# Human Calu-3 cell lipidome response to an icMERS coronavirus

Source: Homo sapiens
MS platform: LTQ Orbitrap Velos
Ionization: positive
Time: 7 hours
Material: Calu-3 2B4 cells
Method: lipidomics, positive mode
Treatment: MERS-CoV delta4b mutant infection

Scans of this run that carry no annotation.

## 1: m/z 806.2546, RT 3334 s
{747.474, 166}
{743.048, 999}
{741.732, 62}
{607.571, 208}
{606.602, 250}
{605.579, 57}
{521.132, 88}
{520.252, 44}
{505.104, 629}
{504.140, 236}
{503.059, 251}
{447.077, 107}
{445.136, 57}
{431.087, 236}
{430.118, 109}
{429.068, 169}
{373.071, 92}
{371.076, 92}
{357.044, 79}
{356.075, 60}
{355.113, 74}
{282.970, 87}
{280.972, 199}
{183.957, 138}

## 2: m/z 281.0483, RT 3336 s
{265.103, 44}
{264.329, 399}
{263.210, 999}
{246.188, 123}
{245.191, 390}
{184.164, 62}
{165.126, 46}

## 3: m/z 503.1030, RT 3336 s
{415.035, 494}
{359.028, 117}
{344.975, 270}
{341.017, 257}
{326.965, 379}
{299.061, 441}
{281.050, 999}
{239.094, 51}
{221.084, 268}
{167.055, 55}
{149.044, 754}
{147.065, 470}

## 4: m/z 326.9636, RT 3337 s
{309.274, 598}
{308.358, 285}
{299.245, 82}
{267.075, 663}
{265.917, 348}
{265.248, 55}
{255.255, 46}
{251.058, 999}
{239.278, 128}
{224.097, 43}
{167.138, 44}
{161.166, 62}
{155.130, 97}
{137.074, 47}
{133.070, 81}
{125.155, 43}
{121.006, 72}
{108.111, 57}

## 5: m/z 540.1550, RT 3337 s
{419.032, 359}
{418.035, 89}
{417.033, 106}
{348.969, 117}
{347.973, 65}
{346.973, 126}
{345.009, 107}
{343.014, 80}
{330.960, 110}
{328.962, 159}
{303.056, 190}
{302.059, 151}
{301.058, 444}
{300.062, 76}
{299.060, 123}
{285.044, 400}
{284.048, 330}
{283.047, 999}
{282.051, 263}
{281.050, 274}
{225.060, 94}
{223.079, 121}
{221.083, 64}
{151.041, 313}
{150.043, 104}
{149.062, 205}
{149.044, 403}
{147.065, 283}

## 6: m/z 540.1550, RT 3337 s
{523.154, 999}
{522.407, 196}
{521.672, 44}
{507.124, 467}
{506.081, 79}
{284.990, 66}
{284.021, 57}
{283.008, 147}

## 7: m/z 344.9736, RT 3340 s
{328.984, 399}
{326.912, 999}
{245.267, 531}
{240.989, 234}
{233.289, 433}
{224.231, 196}
{203.047, 213}
{202.087, 355}
{189.177, 343}
{135.164, 370}

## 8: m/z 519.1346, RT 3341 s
{415.036, 231}
{359.029, 41}
{344.975, 151}
{341.016, 166}
{326.964, 232}
{299.060, 472}
{281.050, 999}
{223.063, 68}
{221.083, 125}
{149.044, 439}
{147.065, 263}

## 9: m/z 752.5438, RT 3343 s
{734.629, 655}
{733.716, 58}
{693.560, 158}
{392.317, 314}
{391.300, 595}
{390.310, 395}
{389.335, 380}
{388.334, 536}
{387.338, 279}
{366.304, 550}
{365.297, 999}
{364.320, 759}
{363.338, 101}
{362.315, 133}
{361.304, 89}

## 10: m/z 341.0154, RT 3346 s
{341.017, 999}
{324.985, 271}

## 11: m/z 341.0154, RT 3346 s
{326.076, 428}
{324.972, 999}

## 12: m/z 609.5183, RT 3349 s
{592.528, 44}
{591.632, 378}
{573.668, 55}
{535.573, 70}
{517.549, 87}
{355.077, 82}
{311.233, 80}
{305.362, 290}
{287.329, 65}
{285.328, 63}
{279.259, 999}
{277.288, 64}
{269.207, 92}
{267.160, 64}
{261.276, 58}
{213.187, 43}
{203.123, 54}
{201.206, 41}
{161.076, 45}
